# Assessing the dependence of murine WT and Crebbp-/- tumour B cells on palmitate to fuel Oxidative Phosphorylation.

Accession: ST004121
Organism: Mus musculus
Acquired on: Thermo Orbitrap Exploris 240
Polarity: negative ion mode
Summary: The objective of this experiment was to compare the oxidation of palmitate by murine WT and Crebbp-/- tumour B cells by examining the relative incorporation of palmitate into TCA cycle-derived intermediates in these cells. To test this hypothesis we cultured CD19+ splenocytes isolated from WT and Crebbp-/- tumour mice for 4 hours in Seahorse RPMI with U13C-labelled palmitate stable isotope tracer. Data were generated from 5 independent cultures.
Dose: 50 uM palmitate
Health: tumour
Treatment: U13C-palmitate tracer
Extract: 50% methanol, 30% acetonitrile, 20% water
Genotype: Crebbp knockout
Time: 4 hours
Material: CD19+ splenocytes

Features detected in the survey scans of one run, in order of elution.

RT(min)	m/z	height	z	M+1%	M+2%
7.76	292.059	2.2e5	-	-	-
7.76	207.036	1.6e5	-	-	-
7.76	201.019	1.4e5	-	-	-
7.76	397.004	7.0e4	-	-	-
7.76	589.220	7.0e4	-	-	-
7.76	487.151	6.0e4	-	-	-
7.76	167.054	5.4e4	-	-	-
7.76	203.056	4.9e4	-	-	-
7.76	351.060	4.8e4	-	-	-
7.76	385.146	4.6e4	-	-	-
7.76	502.156	4.4e4	-	-	-
7.76	714.234	4.3e4	-	-	-
7.76	671.197	4.1e4	-	-	-
7.77	239.140	2.7e5	-	-	-
7.77	229.044	6.3e4	-	-	-
7.79	131.046	5.0e5	-	-	-
7.79	503.146	1.3e5	-	-	-
7.79	321.024	6.9e4	-	-	-
7.79	183.018	6.2e4	-	-	-
7.79	860.304	5.7e4	-	-	-
7.79	243.028	5.3e4	-	-	-
7.79	497.128	4.7e4	-	-	-
7.79	322.113	4.1e4	-	-	-
7.79	246.057	3.8e4	-	-	-
7.80	567.238	4.5e5	1	23	9
7.80	664.118	3.6e5	1	24	-
7.80	735.289	2.4e5	1	28	-
7.80	329.078	1.3e5	-	-	-
7.80	649.216	1.1e5	-	-	-
7.80	265.021	1.1e5	-	-	-
7.80	145.058	1.1e5	-	-	-
7.80	319.078	7.0e4	-	-	-
7.80	145.057	6.3e4	-	-	-
7.80	460.109	5.9e4	-	-	-
7.80	670.257	5.0e4	-	-	-
7.80	538.101	4.6e4	-	-	-
7.82	481.164	5.5e5	1	18	-
7.82	692.252	2.9e5	1	23	-
7.82	475.147	2.5e5	1	20	-
7.82	459.170	1.8e5	-	-	-
7.82	146.059	1.8e5	-	-	-
7.82	165.058	1.1e5	-	-	-
7.82	643.198	1.0e5	-	-	-
7.82	345.023	9.5e4	-	-	-
7.82	686.235	9.5e4	1	30	-
7.82	497.138	8.5e4	-	-	-
7.82	320.026	8.2e4	-	-	-
7.82	423.001	6.3e4	-	-	-
7.82	778.326	6.1e4	-	-	-
7.82	854.286	5.9e4	-	-	-
7.82	627.221	5.5e4	-	-	-
7.82	706.152	5.4e4	-	-	-
7.82	243.039	5.3e4	-	-	-
7.82	230.039	5.2e4	-	-	-
7.82	686.100	5.0e4	-	-	-
7.82	327.013	5.0e4	-	-	-
7.82	84.046	4.0e4	-	-	-
7.82	331.555	3.7e4	-	-	-
7.82	591.052	3.6e4	-	-	-
7.83	127.051	5.7e5	1	5	-
7.83	329.087	1.6e5	-	-	-
7.83	97.041	7.6e4	-	-	-
7.83	540.176	6.6e4	-	-	-
7.83	314.110	5.7e4	-	-	-
7.83	433.072	4.7e4	-	-	-
7.83	336.898	4.2e4	-	-	-
7.83	207.066	3.6e4	-	-	-
7.85	327.141	7.2e4	-	-	-
7.85	125.036	6.4e4	-	-	-
7.85	111.045	5.3e4	-	-	-
7.85	143.046	4.2e4	-	-	-
7.85	185.042	3.7e4	-	-	-
7.86	308.058	9.8e4	-	-	-
7.86	445.154	7.5e4	-	-	-
7.86	629.183	5.7e4	-	-	-
7.86	476.108	5.5e4	-	-	-
7.86	635.200	5.2e4	-	-	-
7.88	277.115	3.9e5	1	11	-
7.88	467.148	2.6e5	1	17	-
7.88	678.237	1.4e5	1	41	-
7.88	461.131	1.3e5	-	-	-
7.88	315.062	7.7e4	-	-	-
7.88	487.178	5.5e4	-	-	-
7.88	672.219	4.8e4	-	-	-
7.88	195.997	3.7e4	-	-	-
7.89	510.185	4.1e5	1	17	-
7.89	95.025	1.2e5	-	-	-
7.89	721.273	1.1e5	1	32	-
7.89	315.071	7.5e4	-	-	-
7.89	158.046	3.9e4	-	-	-
7.91	114.020	3.7e5	-	-	-
7.91	453.133	1.5e5	-	-	-
7.91	664.221	9.0e4	-	-	-
7.91	447.116	8.5e4	-	-	-
7.91	132.043	6.7e4	-	-	-
7.91	251.005	4.1e4	-	-	-
7.91	167.054	3.8e4	-	-	-
7.91	764.310	3.6e4	-	-	-
7.92	285.082	6.8e5	1	9	-
7.92	553.222	2.0e5	1	27	-
7.92	496.169	1.8e5	1	21	-
7.92	514.107	1.6e5	1	21	-
7.92	263.100	1.6e5	-	-	-
7.92	558.147	8.4e4	-	-	-
7.92	321.079	8.3e4	-	-	-
7.92	87.020	6.4e4	-	-	-
7.92	439.117	6.4e4	-	-	-
7.92	231.018	5.4e4	-	-	-
7.92	323.073	4.5e4	-	-	-
7.92	707.258	4.5e4	-	-	-
7.92	301.047	4.4e4	-	-	-
7.92	305.063	4.3e4	-	-	-
7.92	492.125	4.3e4	-	-	-
7.92	307.008	4.2e4	-	-	-
7.92	431.138	4.1e4	-	-	-
7.92	331.008	4.0e4	-	-	-
7.92	313.125	3.9e4	-	-	-
7.92	650.205	3.7e4	-	-	-
7.94	341.109	9.1e4	-	-	-
7.94	711.179	8.9e4	1	29	-
7.94	725.195	8.2e4	-	-	-
7.94	347.053	7.7e4	-	-	-
7.94	768.232	7.3e4	-	-	-
7.94	306.011	6.1e4	-	-	-
7.94	307.064	6.0e4	-	-	-
7.94	668.143	5.2e4	-	-	-
7.94	478.109	4.1e4	-	-	-
7.95	305.011	6.5e5	-	-	-
7.95	320.090	2.6e5	-	-	-
7.95	500.091	2.3e5	1	16	-
7.95	153.028	1.7e5	-	-	-
7.95	473.162	8.2e4	-	-	-
7.95	187.004	7.2e4	-	-	-
7.95	715.101	4.8e4	-	-	-
7.97	73.030	5.6e5	1	4	-
7.97	557.144	3.9e5	-	-	-
7.97	193.021	8.3e4	-	-	-
7.97	693.119	7.5e4	-	-	-
7.97	382.989	6.3e4	-	-	-
7.97	226.996	4.2e4	-	-	-
7.99	368.038	2.2e5	-	-	-
7.99	201.071	1.2e5	-	-	-
7.99	424.033	8.6e4	-	-	-
7.99	342.072	4.1e4	-	-	-
8.00	195.051	3.2e5	1	11	-
8.00	377.142	1.6e5	-	-	-
8.00	175.061	5.1e4	-	-	-
8.00	208.935	3.7e4	-	-	-
8.02	172.958	4.5e5	-	-	-
8.02	321.130	1.2e5	-	-	-
8.02	126.905	8.3e4	-	-	-
8.02	250.037	8.2e4	-	-	-
8.02	218.067	6.4e4	-	-	-
8.02	355.098	6.1e4	-	-	-
8.02	390.020	5.5e4	-	-	-
8.02	579.126	5.5e4	-	-	-
8.02	235.954	4.8e4	-	-	-
8.02	173.957	4.4e4	-	-	-
8.02	174.955	3.8e4	-	-	-
8.03	165.059	1.6e5	1	21	26
8.03	154.947	7.2e4	-	-	-
8.03	421.168	4.5e4	-	-	-
8.03	276.932	4.5e4	-	-	-
8.05	206.047	2.2e5	-	-	-
8.05	344.032	5.7e4	-	-	-
8.05	431.091	5.0e4	-	-	-
8.05	272.019	4.1e4	-	-	-
8.05	258.921	3.8e4	-	-	-
8.05	78.919	3.6e4	-	-	-
8.06	148.053	7.2e5	-	-	-
8.06	653.140	2.6e5	1	30	-
8.06	272.089	1.6e5	-	-	-
8.06	350.040	1.4e5	-	-	-
8.06	152.535	1.3e5	-	-	-
8.06	675.122	1.1e5	1	31	-
8.06	344.023	9.7e4	-	-	-
8.06	697.104	4.7e4	-	-	-
8.06	561.128	4.5e4	-	-	-
8.06	410.050	4.2e4	-	-	-
8.06	886.209	3.7e4	-	-	-
8.08	613.160	3.7e5	1	25	14
8.08	310.090	3.1e5	-	-	-
8.08	635.143	2.2e5	1	34	-
8.08	76.520	7.2e4	-	-	-
8.08	657.125	7.0e4	-	-	-
8.08	846.231	5.9e4	-	-	-
8.08	310.079	5.4e4	-	-	-
8.08	664.107	4.5e4	-	-	-
8.08	864.227	4.3e4	-	-	-
8.08	684.084	4.3e4	-	-	-
8.08	288.066	4.0e4	-	-	-
8.09	194.906	6.9e5	-	-	-
8.09	98.025	6.8e5	-	-	-
8.09	150.059	4.9e5	-	-	-
8.09	517.164	4.2e5	1	23	9
8.09	539.146	2.8e5	1	21	-
8.09	311.093	2.7e5	-	-	-
8.09	116.929	2.7e5	-	-	-
8.09	321.087	2.5e5	1	13	-
8.09	304.061	2.5e5	-	-	-
8.09	307.074	1.7e5	-	-	-
8.09	824.248	8.6e4	-	-	-
8.09	444.199	5.0e4	-	-	-
8.09	193.014	4.7e4	-	-	-
8.09	351.072	4.3e4	-	-	-
8.09	156.943	3.8e4	-	-	-
8.11	309.087	3.7e5	-	-	-
8.11	324.094	1.9e5	1	15	24
8.11	173.046	1.7e5	-	-	-
8.11	446.091	9.5e4	-	-	-
8.11	728.252	7.5e4	-	-	-
8.11	750.235	5.6e4	-	-	-
8.11	240.088	3.8e4	-	-	-
8.12	165.019	7.1e5	1	12	-
8.12	662.102	6.3e5	1	24	-
8.12	165.059	3.2e5	1	9	-
8.12	672.135	5.9e4	-	-	-
8.12	381.122	4.5e4	-	-	-
8.14	195.906	5.1e5	-	-	-
8.14	183.971	4.4e5	-	-	-
8.14	406.002	2.6e5	-	-	-
8.14	167.066	2.6e5	-	-	-
8.14	305.045	2.1e5	1	14	-
8.14	192.911	2.0e5	-	-	-
8.14	338.066	1.5e5	-	-	-
8.14	99.045	1.3e5	-	-	-
8.14	540.054	1.1e5	-	-	-
8.14	379.116	8.5e4	-	-	-
8.14	322.018	8.1e4	-	-	-
8.14	354.061	6.7e4	-	-	-
8.14	306.041	6.2e4	-	-	-
8.14	172.993	5.0e4	-	-	-
8.14	461.160	4.7e4	-	-	-
8.14	499.100	4.4e4	-	-	-
8.14	297.153	3.6e4	-	-	-
8.14	166.051	3.6e4	-	-	-
8.15	245.971	3.1e5	-	-	-
8.15	475.111	1.4e5	1	35	-
8.15	382.550	1.4e5	-	-	-
8.15	320.011	1.3e5	-	-	-
8.15	497.093	1.1e5	-	-	-
8.15	491.077	4.7e4	-	-	-
8.15	254.698	4.7e4	-	-	-
8.15	495.115	4.2e4	-	-	-
8.15	194.119	3.6e4	-	-	-
8.17	103.999	3.0e5	-	-	-
8.17	766.108	1.7e5	1	29	-
8.17	231.062	1.1e5	-	-	-
8.17	515.091	8.5e4	1	47	-
8.17	477.118	8.0e4	-	-	-
8.17	188.056	7.8e4	-	-	-
8.17	517.097	5.3e4	-	-	-
8.17	233.069	5.2e4	-	-	-
8.17	286.010	4.6e4	-	-	-
8.17	518.101	4.1e4	-	-	-
8.17	418.069	3.9e4	-	-	-
8.18	139.007	4.3e5	-	-	-
8.18	175.025	1.3e5	-	-	-
8.18	191.056	1.3e5	-	-	-
8.18	809.155	9.2e4	1	55	55
8.18	548.151	6.5e4	-	-	-
8.18	250.020	6.4e4	-	-	-
8.18	172.041	5.7e4	-	-	-
8.18	873.189	5.3e4	-	-	-
8.18	326.125	4.9e4	-	-	-
8.18	478.122	4.7e4	-	-	-
8.18	318.079	4.2e4	-	-	-
8.18	479.125	3.7e4	-	-	-
8.18	831.137	3.7e4	-	-	-
8.20	104.035	6.9e5	-	-	-
8.20	337.063	1.8e5	-	-	-
8.20	361.147	1.6e5	1	40	-
8.20	568.222	1.2e5	1	42	-
8.20	331.046	1.1e5	-	-	-
8.20	322.104	9.7e4	-	-	-
8.20	341.076	9.2e4	-	-	-
8.20	283.031	7.8e4	-	-	-
8.20	493.108	7.7e4	-	-	-
8.20	531.185	6.0e4	-	-	-
8.20	186.041	5.3e4	-	-	-
8.20	396.166	4.5e4	-	-	-
8.20	551.161	4.5e4	-	-	-
8.20	309.040	4.3e4	-	-	-
8.20	532.189	3.8e4	-	-	-
8.20	311.114	3.7e4	-	-	-
8.21	102.056	6.8e5	-	-	-
8.21	261.073	6.4e5	1	11	-
8.21	359.140	5.2e5	-	-	-
8.21	130.042	3.0e5	-	-	-
8.21	339.069	1.9e5	-	-	-
8.21	526.169	1.8e5	-	-	-
8.21	129.039	1.5e5	-	-	-
8.21	258.038	1.2e5	-	-	-
8.21	136.991	1.1e5	-	-	-
8.21	295.106	9.7e4	-	-	-
8.21	105.066	9.6e4	-	-	-
8.21	189.040	9.3e4	-	-	-
8.21	204.051	8.1e4	-	-	-
8.21	282.027	7.5e4	-	-	-
8.21	331.055	7.4e4	-	-	-
8.21	297.113	7.2e4	-	-	-
8.21	333.062	6.8e4	-	-	-
8.21	440.051	6.7e4	-	-	-
8.21	332.049	6.0e4	-	-	-
8.21	177.032	5.4e4	-	-	-
8.21	243.062	5.4e4	-	-	-
8.21	133.052	5.2e4	-	-	-
8.21	266.005	5.2e4	-	-	-
8.21	260.045	5.1e4	-	-	-
8.21	172.000	4.9e4	-	-	-
8.21	480.106	4.4e4	-	-	-
8.21	313.004	3.8e4	-	-	-
8.21	184.002	3.6e4	-	-	-
8.23	110.985	6.2e5	-	-	-
8.23	318.091	5.8e5	-	-	-
8.23	319.094	5.4e5	-	-	-
8.23	320.098	3.5e5	-	-	-
8.23	322.073	2.6e5	-	-	-
8.23	360.144	2.4e5	-	-	-
8.23	103.059	2.3e5	-	-	-
8.23	321.101	1.7e5	-	-	-
8.23	188.963	1.7e5	-	-	-
8.23	280.020	1.7e5	1	26	-
8.23	104.063	1.2e5	-	-	-
8.23	333.053	1.2e5	-	-	-
8.23	343.995	1.1e5	-	-	-
8.23	293.099	1.0e5	-	-	-
8.23	530.182	1.0e5	-	-	-
8.23	132.049	1.0e5	-	-	-
8.23	340.073	9.7e4	-	-	-
8.23	266.940	9.4e4	-	-	-
8.23	169.031	8.8e4	-	-	-
8.23	491.108	7.0e4	-	-	-
8.23	342.079	6.0e4	-	-	-
8.23	327.997	5.9e4	-	-	-
8.23	397.988	5.8e4	-	-	-
8.23	265.148	5.5e4	-	-	-
8.23	294.102	5.5e4	-	-	-
8.23	336.063	4.8e4	-	-	-
8.23	201.040	4.6e4	-	-	-
8.23	88.988	4.3e4	-	-	-
8.23	552.164	3.9e4	-	-	-
8.23	486.123	3.8e4	-	-	-
8.23	343.083	3.7e4	-	-	-
8.24	316.084	4.4e5	-	-	-
8.24	214.049	1.8e5	-	-	-
8.24	528.175	1.6e5	-	-	-
8.24	529.179	1.1e5	-	-	-
8.24	570.229	7.5e4	1	43	-
8.24	171.038	7.4e4	-	-	-
8.24	335.060	7.2e4	-	-	-
8.24	202.003	6.1e4	-	-	-
8.24	334.056	6.0e4	-	-	-
8.24	550.158	5.7e4	-	-	-
8.24	217.072	5.6e4	-	-	-
8.24	355.035	4.3e4	-	-	-
8.24	144.030	3.8e4	-	-	-
8.26	307.115	1.2e5	-	-	-
8.26	527.172	8.3e4	-	-	-
8.26	247.094	4.4e4	-	-	-
8.26	339.200	4.1e4	-	-	-
8.28	168.028	3.9e5	-	-	-
8.28	170.035	1.9e5	-	-	-
8.28	121.041	7.7e4	-	-	-
8.28	175.061	4.0e4	-	-	-
8.29	200.056	2.1e5	-	-	-
8.29	267.072	1.8e5	-	-	-
8.29	500.154	8.6e4	-	-	-
8.29	498.147	8.0e4	-	-	-
8.29	502.160	5.1e4	-	-	-
8.29	304.115	4.8e4	-	-	-
8.29	478.172	4.2e4	-	-	-
8.31	78.959	6.3e5	-	-	-
8.31	329.112	3.4e5	1	29	-
8.31	331.119	1.7e5	-	-	-
8.31	540.200	1.0e5	-	-	-
8.31	332.122	7.8e4	-	-	-
8.31	206.047	5.9e4	-	-	-
8.31	294.051	5.8e4	-	-	-
8.31	661.238	5.2e4	-	-	-
8.31	377.142	4.1e4	-	-	-
8.32	134.037	3.8e5	-	-	-
8.32	351.094	1.8e5	1	24	-
8.32	172.958	1.7e5	-	-	-
8.32	489.143	1.1e5	-	-	-
8.32	353.100	8.1e4	1	36	-
8.32	529.122	6.0e4	-	-	-
8.32	333.125	5.8e4	-	-	-
8.32	542.207	4.5e4	-	-	-
8.34	534.160	8.7e4	1	38	-
8.34	723.266	6.5e4	-	-	-
8.34	131.046	6.0e4	-	-	-
8.35	349.120	4.3e5	1	13	-
8.35	576.213	2.0e5	-	-	-
8.35	461.113	1.3e5	-	-	-
8.35	695.244	1.2e5	1	41	61
8.35	644.179	9.7e4	-	-	-
8.35	536.167	5.5e4	-	-	-
8.35	242.080	5.1e4	-	-	-
8.35	218.035	5.0e4	-	-	-
